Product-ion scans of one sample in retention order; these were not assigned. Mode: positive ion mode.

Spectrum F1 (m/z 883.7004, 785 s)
200.9522 | 6
226.9519 | 7
336.9228 | 4
413.2640 | 11
414.2690 | 8
783.6918 | 4
881.7032 | 36
883.6993 | 100

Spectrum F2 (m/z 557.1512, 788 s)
148.9569 | 5
174.9539 | 7
200.9547 | 4
207.0332 | 12
208.0327 | 5
209.0307 | 4
216.9414 | 17
221.0854 | 7
223.0647 | 14
224.0616 | 5
225.0606 | 5
266.9995 | 16
267.9994 | 9
268.9979 | 9
281.0513 | 13
282.0521 | 10
283.0482 | 11
284.0479 | 4
355.0707 | 14
356.0702 | 6
357.0659 | 11
557.1516 | 100

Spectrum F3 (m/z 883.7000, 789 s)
158.9665 | 2
200.9523 | 5
413.2683 | 2
881.7034 | 40
883.7001 | 100

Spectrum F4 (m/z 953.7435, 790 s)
158.9637 | 2
200.9552 | 2
226.9528 | 2
297.2969 | 3
298.2999 | 2
311.3105 | 2
315.3090 | 1
519.3174 | 1
529.4290 | 1
949.8247 | 1
953.7441 | 100

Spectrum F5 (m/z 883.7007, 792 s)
200.9521 | 3
226.9513 | 3
336.9284 | 2
771.6682 | 2
881.7036 | 37
883.7009 | 100

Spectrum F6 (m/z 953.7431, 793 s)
179.0045 | 1
193.0537 | 1
226.9526 | 5
297.2968 | 4
311.3144 | 2
445.3336 | 1
529.4252 | 3
530.4346 | 1
531.4297 | 1
698.6213 | 1
950.8262 | 1
951.8779 | 1
953.7436 | 100

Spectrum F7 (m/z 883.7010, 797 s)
200.9541 | 2
226.9524 | 3
310.9290 | 2
329.2436 | 5
783.6879 | 3
881.7036 | 45
881.8605 | 2
883.7003 | 100

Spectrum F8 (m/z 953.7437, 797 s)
200.9538 | 4
226.9518 | 3
277.1472 | 2
297.2963 | 4
329.2411 | 2
397.2302 | 2
439.2171 | 2
445.3344 | 2
529.4235 | 2
530.4311 | 2
549.1928 | 2
617.1777 | 2
949.8196 | 2
953.7434 | 100

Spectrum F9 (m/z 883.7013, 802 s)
200.9527 | 4
439.2152 | 2
546.8680 | 2
881.7039 | 43
883.7003 | 100

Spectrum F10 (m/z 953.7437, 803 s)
158.9666 | 3
200.9526 | 2
226.9518 | 2
263.0954 | 2
297.2972 | 5
298.2998 | 2
311.3125 | 2
312.3169 | 2
445.3331 | 2
529.4279 | 4
530.4294 | 2
531.4372 | 2
547.4315 | 1
950.8243 | 2
951.8297 | 1
953.7428 | 100

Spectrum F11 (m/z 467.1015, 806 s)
147.0688 | 4
149.0657 | 2
190.9420 | 5
207.0327 | 4
208.0340 | 2
216.9407 | 2
324.9831 | 3
325.9853 | 3
329.2422 | 4
330.2471 | 2
341.0187 | 8
342.0182 | 15
343.0148 | 11
344.0174 | 3
467.1009 | 100

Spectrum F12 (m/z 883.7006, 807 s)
158.9635 | 1
200.9526 | 3
226.9515 | 3
342.9068 | 1
772.6689 | 1
783.6949 | 2
881.7061 | 34
883.7005 | 100

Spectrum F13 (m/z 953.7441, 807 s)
158.9660 | 1
193.0548 | 1
200.9535 | 3
226.9520 | 3
297.2974 | 3
311.3134 | 2
445.3350 | 1
529.4267 | 3
530.4265 | 1
698.6130 | 1
949.8208 | 1
950.8143 | 1
953.7446 | 100

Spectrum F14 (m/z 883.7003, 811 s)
200.9535 | 3
226.9550 | 2
336.9273 | 2
546.8691 | 2
771.6700 | 2
783.6924 | 2
881.7048 | 35
883.7008 | 100

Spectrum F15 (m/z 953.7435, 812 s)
158.9664 | 1
179.0021 | 1
193.0529 | 1
200.9537 | 1
226.9537 | 2
267.0354 | 1
297.2961 | 2
311.3095 | 1
312.3160 | 1
445.3333 | 1
529.4288 | 2
530.4316 | 1
531.4388 | 1
546.8713 | 1
548.4436 | 1
949.8199 | 1
953.7440 | 100

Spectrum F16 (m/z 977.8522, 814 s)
158.9649 | 2
200.9528 | 3
226.9513 | 4
937.8626 | 2
938.8614 | 4
940.8618 | 2
977.8521 | 100

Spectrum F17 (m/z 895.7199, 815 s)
200.9548 | 6
226.9523 | 5
352.9163 | 5
420.9014 | 10
783.6868 | 6
784.6910 | 14
785.6929 | 8
786.6924 | 4
895.7202 | 100

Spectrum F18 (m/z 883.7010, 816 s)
200.9528 | 2
226.9543 | 3
771.6794 | 1
773.6713 | 2
783.6874 | 2
881.7045 | 33
883.7014 | 100

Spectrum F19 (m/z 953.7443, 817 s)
158.9628 | 1
179.0011 | 2
193.0166 | 1
193.0539 | 2
200.9523 | 2
226.9511 | 3
237.0787 | 3
253.0184 | 1
277.1469 | 2
297.2964 | 2
298.2975 | 1
311.3139 | 2
312.3165 | 1
315.3040 | 2
381.3895 | 1
431.2863 | 1
445.3359 | 1
519.3222 | 1
529.4230 | 1
530.4250 | 2
950.8254 | 1
953.7437 | 100

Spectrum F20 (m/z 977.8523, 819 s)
158.9656 | 2
179.0050 | 2
200.9544 | 2
226.9516 | 7
937.8643 | 4
938.8605 | 4
939.8677 | 2
977.8521 | 100

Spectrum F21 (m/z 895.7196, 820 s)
158.9666 | 6
226.9538 | 6
352.9161 | 5
783.6879 | 8
784.6920 | 11
785.6924 | 7
786.6914 | 6
895.7196 | 100

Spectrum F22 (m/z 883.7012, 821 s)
200.9532 | 2
881.7040 | 39
883.7018 | 100

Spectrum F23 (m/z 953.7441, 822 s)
158.9666 | 2
179.0029 | 1
193.0181 | 1
193.0540 | 2
200.9528 | 2
226.9501 | 2
237.0794 | 6
277.1481 | 1
297.2961 | 4
298.2980 | 1
311.3164 | 2
315.3063 | 2
431.2794 | 1
445.3343 | 1
529.4276 | 2
530.4324 | 2
602.4894 | 1
950.8262 | 1
951.7225 | 1
953.7443 | 100

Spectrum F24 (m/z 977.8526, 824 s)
158.9648 | 4
200.9529 | 2
226.9518 | 4
937.8581 | 2
938.8578 | 3
939.8602 | 3
940.8672 | 3
973.2337 | 5
974.2298 | 3
974.7197 | 3
975.2267 | 2
976.2312 | 2
977.8527 | 100

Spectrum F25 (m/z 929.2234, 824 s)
207.0328 | 5
221.0842 | 5
223.0652 | 8
266.9991 | 11
267.9996 | 7
281.0508 | 27
282.0516 | 7
283.0487 | 9
341.0170 | 21
342.0178 | 11
343.0146 | 8
355.0698 | 50
356.0701 | 20
357.0686 | 17
358.0696 | 7
371.1002 | 11
372.1012 | 6
429.0871 | 12
430.0873 | 11
431.0873 | 9
925.7116 | 5
929.2236 | 100

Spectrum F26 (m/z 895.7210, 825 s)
158.9682 | 6
200.9537 | 6
226.9527 | 6
420.9060 | 5
783.6917 | 9
784.6917 | 10
785.6884 | 9
786.6865 | 3
895.7196 | 100

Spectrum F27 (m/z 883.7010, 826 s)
200.9539 | 3
881.7034 | 41
883.7009 | 100

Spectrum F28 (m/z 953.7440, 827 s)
158.9648 | 1
179.0020 | 1
193.0538 | 1
200.9536 | 2
226.9515 | 2
237.0801 | 3
238.0809 | 1
253.0180 | 1
277.1466 | 1
278.1518 | 1
297.2971 | 2
312.3160 | 1
315.3075 | 1
431.2847 | 1
445.3334 | 1
446.3381 | 1
529.4303 | 1
530.4274 | 2
697.6212 | 1
949.8210 | 1
950.8186 | 1
953.7433 | 100

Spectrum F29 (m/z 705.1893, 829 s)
147.0669 | 3
158.9647 | 3
190.9425 | 3
207.0326 | 6
223.0645 | 9
226.9515 | 3
266.9996 | 22
268.0001 | 9
268.9972 | 7
281.0511 | 23
282.0530 | 9
283.0496 | 5
299.0618 | 4
341.0164 | 19
342.0171 | 12
343.0149 | 8
355.0703 | 22
356.0719 | 15
357.0673 | 13
358.0712 | 4
371.1004 | 5
705.1887 | 100

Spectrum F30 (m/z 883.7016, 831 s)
158.9660 | 2
200.9522 | 4
226.9507 | 2
771.6757 | 2
772.6687 | 2
783.6892 | 2
881.7040 | 35
883.7006 | 100

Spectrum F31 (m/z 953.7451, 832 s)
158.9660 | 1
179.0029 | 1
193.0539 | 1
200.9527 | 2
226.9505 | 4
237.0789 | 1
263.0971 | 2
297.2967 | 3
298.2994 | 2
311.3126 | 2
315.3064 | 2
329.3220 | 1
381.3889 | 2
519.3804 | 1
529.4280 | 2
950.8206 | 1
953.7437 | 100

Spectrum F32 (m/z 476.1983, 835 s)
147.0672 | 60
148.0691 | 11
149.0480 | 6
190.9420 | 11
200.9532 | 18
207.0330 | 100
208.0327 | 21
209.0304 | 19
216.9435 | 5
221.0846 | 80
222.0861 | 14
223.0817 | 7
225.0444 | 18
227.0409 | 7
239.0967 | 11
266.9979 | 14
281.0504 | 69
282.0534 | 24
283.0493 | 11
295.1021 | 11
299.0624 | 7
447.2255 | 7

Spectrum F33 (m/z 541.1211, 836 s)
147.0682 | 6
148.0685 | 2
149.0657 | 1
207.0343 | 1
221.0854 | 2
223.0820 | 1
281.0513 | 15
282.0525 | 11
283.0494 | 10
284.0499 | 2
299.0623 | 2
300.0622 | 1
326.9661 | 2
327.9661 | 3
328.9635 | 2
341.0169 | 1
342.0187 | 1
343.0168 | 1
415.0366 | 1
416.0374 | 2
417.0357 | 2
541.1205 | 100

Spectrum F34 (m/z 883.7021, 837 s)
158.9670 | 2
200.9523 | 2
226.9516 | 2
783.6891 | 2
881.7051 | 30
883.7009 | 100

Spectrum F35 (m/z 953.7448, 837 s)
158.9642 | 1
179.0027 | 1
193.0549 | 1
194.9971 | 1
200.9521 | 1
226.9517 | 2
237.0786 | 1
263.0958 | 1
297.2975 | 2
311.3152 | 2
445.3339 | 2
478.8762 | 1
529.4313 | 1
530.4307 | 1
546.8672 | 1
951.8102 | 1
953.7444 | 100

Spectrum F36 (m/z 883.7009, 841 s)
183.0135 | 2
200.9523 | 2
771.6728 | 2
772.6725 | 2
783.6851 | 3
881.7045 | 35
883.7003 | 100

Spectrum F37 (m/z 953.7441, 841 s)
200.9537 | 4
226.9517 | 3
263.0972 | 1
267.0358 | 1
277.1486 | 1
297.2980 | 3
298.2993 | 1
311.3137 | 2
381.3885 | 1
445.3289 | 1
529.4296 | 2
530.4317 | 1
697.6160 | 1
698.6155 | 1
953.7444 | 100

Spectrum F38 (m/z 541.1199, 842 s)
147.0679 | 6
190.9428 | 2
200.9528 | 19
216.9426 | 2
222.0865 | 2
223.0658 | 3
265.0204 | 2
281.0506 | 22
282.0519 | 15
283.0485 | 15
284.0490 | 5
299.0618 | 7
301.0573 | 5
326.9659 | 5
327.9669 | 7
328.9655 | 4
341.0171 | 4
342.0172 | 3
343.0161 | 3
416.0385 | 4
417.0334 | 3
541.1201 | 100

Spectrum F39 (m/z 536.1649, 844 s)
147.0671 | 32
149.0470 | 5
200.9519 | 7
207.0320 | 9
221.0850 | 11
222.0861 | 6
223.0654 | 6
265.0204 | 4
281.0514 | 100
282.0517 | 30
283.0504 | 16
299.0622 | 19
300.0606 | 4
326.9648 | 30
327.9654 | 7
328.9634 | 6
341.0173 | 20
342.0145 | 12
415.0363 | 16
416.0337 | 7
417.0347 | 5

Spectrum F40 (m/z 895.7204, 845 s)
200.9544 | 6
226.9521 | 7
783.6874 | 12
784.6879 | 19
785.6890 | 8
788.6277 | 4
892.3535 | 4
893.3695 | 4
895.7199 | 100

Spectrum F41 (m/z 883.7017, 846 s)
158.9666 | 2
200.9519 | 3
226.9518 | 2
478.8774 | 2
519.3839 | 2
771.6754 | 2
783.6897 | 2
881.7040 | 35
883.7007 | 100

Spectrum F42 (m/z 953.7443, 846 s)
158.9653 | 1
179.0014 | 2
193.0547 | 1
200.9526 | 2
226.9507 | 1
237.0791 | 1
253.0207 | 1
263.0960 | 1
277.1474 | 1
297.2972 | 2
298.2986 | 2
311.3126 | 2
315.3083 | 1
432.2842 | 1
519.3119 | 1
529.4288 | 2
530.4286 | 2
547.4333 | 1
697.6125 | 1
949.8226 | 2
950.8254 | 2
953.7440 | 100

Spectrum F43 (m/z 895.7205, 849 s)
158.9669 | 5
200.9534 | 9
226.9532 | 6
352.9135 | 3
420.8993 | 4
783.6873 | 10
784.6878 | 13
785.6928 | 8
786.6891 | 6
895.7206 | 100

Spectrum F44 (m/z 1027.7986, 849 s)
200.9520 | 10
226.9533 | 8
297.2954 | 4
311.3114 | 5
1022.8751 | 4
1023.8646 | 5
1025.7996 | 64
1027.7988 | 100

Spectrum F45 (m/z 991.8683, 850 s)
207.0327 | 6
221.0860 | 4
222.0835 | 4
226.9527 | 11
267.0023 | 6
281.0507 | 8
341.0173 | 7
355.0702 | 9
429.0875 | 5
938.8577 | 4
991.8683 | 100

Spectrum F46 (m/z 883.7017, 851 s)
200.9512 | 3
410.8954 | 2
519.3832 | 2
881.7048 | 39
883.7017 | 100

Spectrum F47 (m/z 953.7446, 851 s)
179.0036 | 1
193.0543 | 1
200.9523 | 1
226.9523 | 1
267.0379 | 1
277.1469 | 2
297.2969 | 2
311.3113 | 3
312.3160 | 1
316.3078 | 1
432.2835 | 1
446.3331 | 1
529.4274 | 2
530.4291 | 1
697.6120 | 1
951.8258 | 1
953.7440 | 100

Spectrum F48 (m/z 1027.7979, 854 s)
158.9646 | 5
200.9552 | 9
226.9526 | 10
1025.8037 | 65
1027.7983 | 100

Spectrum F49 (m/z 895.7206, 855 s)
200.9529 | 6
226.9507 | 7
352.9146 | 6
783.6890 | 10
784.6927 | 17
785.6918 | 11
786.6907 | 7
788.6314 | 4
895.7200 | 100

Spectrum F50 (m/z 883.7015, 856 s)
193.0522 | 2
200.9541 | 3
226.9523 | 2
783.6853 | 3
881.7048 | 43
883.7013 | 100

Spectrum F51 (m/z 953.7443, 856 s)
179.0033 | 1
193.0529 | 2
200.9548 | 1
226.9524 | 1
263.0963 | 1
267.0352 | 1
297.2965 | 3
298.2990 | 1
311.3138 | 2
315.3080 | 1
316.3114 | 1
431.2806 | 1
446.3392 | 1
447.3306 | 1
529.4293 | 2
530.4308 | 1
531.4258 | 1
547.4435 | 1
949.8187 | 1
950.7279 | 1
950.8253 | 1
953.7442 | 100

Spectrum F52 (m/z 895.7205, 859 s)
158.9641 | 4
200.9517 | 9
226.9527 | 6
783.6924 | 9
784.6901 | 17
785.6887 | 13
786.6888 | 6
787.6385 | 5
895.7200 | 100

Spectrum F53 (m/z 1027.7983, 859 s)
158.9652 | 5
226.9515 | 11
602.4870 | 5
1025.8026 | 45
1027.7966 | 100

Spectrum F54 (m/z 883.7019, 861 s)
158.9652 | 2
226.9527 | 2
783.6870 | 4
881.7040 | 42
883.7008 | 100

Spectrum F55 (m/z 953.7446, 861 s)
179.0014 | 1
193.0541 | 1
200.9523 | 2
226.9539 | 2
263.0977 | 1
297.2989 | 4
298.2994 | 1
311.3125 | 2
312.3160 | 1
315.3088 | 1
329.3217 | 1
381.3919 | 1
431.2870 | 1
446.3347 | 1
529.4298 | 1
530.4330 | 1
531.4225 | 1
949.8219 | 1
950.8189 | 1
951.8099 | 1
951.8752 | 1
953.7441 | 100

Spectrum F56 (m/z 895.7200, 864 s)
158.9642 | 5
200.9522 | 6
226.9530 | 6
352.9150 | 5
420.9033 | 5
783.6887 | 15
784.6935 | 22
785.6894 | 7
786.6899 | 5
895.7198 | 100

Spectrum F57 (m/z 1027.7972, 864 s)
158.9635 | 5
200.9530 | 5
226.9514 | 7
297.2952 | 4
615.5017 | 4
1025.8008 | 47
1027.7976 | 100

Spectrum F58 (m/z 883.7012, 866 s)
200.9526 | 2
226.9525 | 2
519.3888 | 2
773.6742 | 2
783.6907 | 2
881.7051 | 33
883.7009 | 100

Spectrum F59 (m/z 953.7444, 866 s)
179.0031 | 2
193.0539 | 1
200.9535 | 1
226.9487 | 2
267.0340 | 1
277.1481 | 2
297.2965 | 3
311.3118 | 3
312.3131 | 1
315.3065 | 1
329.3230 | 1
381.3939 | 1
445.3340 | 1
478.8864 | 1
529.4280 | 2
530.4285 | 2
531.4265 | 1
698.6200 | 1
949.8231 | 1
951.8215 | 1
953.7437 | 100

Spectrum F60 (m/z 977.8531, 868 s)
158.9650 | 2
200.9531 | 2
226.9502 | 2
431.2795 | 2
937.8624 | 2
938.8605 | 5
940.8581 | 2
977.8531 | 100

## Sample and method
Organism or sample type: Streptomyces
Acquired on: Bruker maXis ESI Quadrupole TOF
Study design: Extracts of many Streptomyces strains, mostly insect-associated, were profiled by untargeted LC-MS metabolomics to compare chemical diversity. Each run is a different strain grown on agar, so the design is a strain survey without defined replicate groups.
Medium: YPM agar
Material: agar culture extract
Extract: methanol, solid phase extraction
Tags: Streptomyces, Insect-associated
